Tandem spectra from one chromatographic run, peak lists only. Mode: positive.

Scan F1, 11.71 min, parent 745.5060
83.0607 999
612.5342 76
619.5264 123
620.5336 53
677.5117 258
678.5086 113
685.4372 48
743.5989 42

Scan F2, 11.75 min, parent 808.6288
264.2654 19
677.5171 14
808.6290 999

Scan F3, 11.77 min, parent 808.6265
807.5585 9
808.6272 999

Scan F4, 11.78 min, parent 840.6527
664.6266 27
665.6189 20
682.6310 17
837.6491 29
838.6401 26
840.6542 999

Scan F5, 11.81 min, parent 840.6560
664.6271 13
838.3832 10
838.4802 14
838.6398 10
840.6545 999

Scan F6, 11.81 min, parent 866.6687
533.2561 171
592.2682 303
593.2767 999
594.2818 113
808.6220 32
866.6670 546

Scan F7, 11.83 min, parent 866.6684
533.2551 185
534.2574 33
592.2678 300
593.2752 999
594.2774 131
866.6671 625

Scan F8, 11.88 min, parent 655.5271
123.0418 53
237.1123 74
589.4694 71
653.5175 132
655.5253 999

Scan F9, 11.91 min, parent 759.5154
689.5128 36
691.5279 999
692.5313 523
693.5323 113

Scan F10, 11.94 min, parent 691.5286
689.5149 63
691.5291 999

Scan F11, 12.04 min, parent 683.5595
680.5431 11
681.5361 44
683.5579 999

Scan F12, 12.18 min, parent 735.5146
667.5270 999
668.5309 464
669.5336 128

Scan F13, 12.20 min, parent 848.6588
181.0848 13
369.1659 14
846.6341 33
848.6581 999

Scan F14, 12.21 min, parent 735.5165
667.5279 999
668.5324 501
669.5328 115

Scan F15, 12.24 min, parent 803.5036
264.2694 142
603.5911 31
667.5293 999
668.5344 549
669.5342 133

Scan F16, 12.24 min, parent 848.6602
667.5288 10
693.5433 10
845.4316 9
846.6449 25
848.6606 999

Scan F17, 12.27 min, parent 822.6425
252.2677 24
264.2690 58
265.2732 6
282.2828 14
616.6044 6
621.6230 6
628.6040 32
629.6065 6
638.6151 13
639.6194 16
646.6176 9
657.6141 8
667.5302 13
693.5408 21
694.5507 15
808.6604 7
820.6310 6
822.6434 999

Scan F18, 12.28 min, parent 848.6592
158.9668 10
211.0963 7
226.9550 13
282.2855 10
845.4236 8
846.6450 10
846.6937 9
848.6601 999

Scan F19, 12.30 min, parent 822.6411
216.9218 6
226.9521 13
252.2703 15
264.2698 55
265.2725 6
282.2785 14
484.3231 6
616.6062 6
628.6005 20
629.6078 7
639.6104 7
646.6149 11
693.5491 7
808.6630 12
822.6439 999

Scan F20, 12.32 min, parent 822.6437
158.9644 5
226.9525 16
252.2674 7
264.2693 40
265.2733 7
282.2815 9
628.6068 10
639.6097 8
646.6149 10
822.6427 999

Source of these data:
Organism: Kyphosus
Instrument: maXis
Preparation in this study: Digesta homogenized in 50% MeOH/H2O (1:20 w/v), extracted at 4 C, dried, reconstituted with sulfadimethoxine internal standard. Kinetex polar C18 column, water/acetonitrile with 0.1% formic acid, Bruker maXis HD qToF, ESI positive, DDA.
Method: polar C18, ESI positive, DDA, maXis HD
Extract: 50% MeOH/H2O
Material: gut digesta
Gut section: midgut 1
Project: Fishgut Samples from Kona June 2019
MassIVE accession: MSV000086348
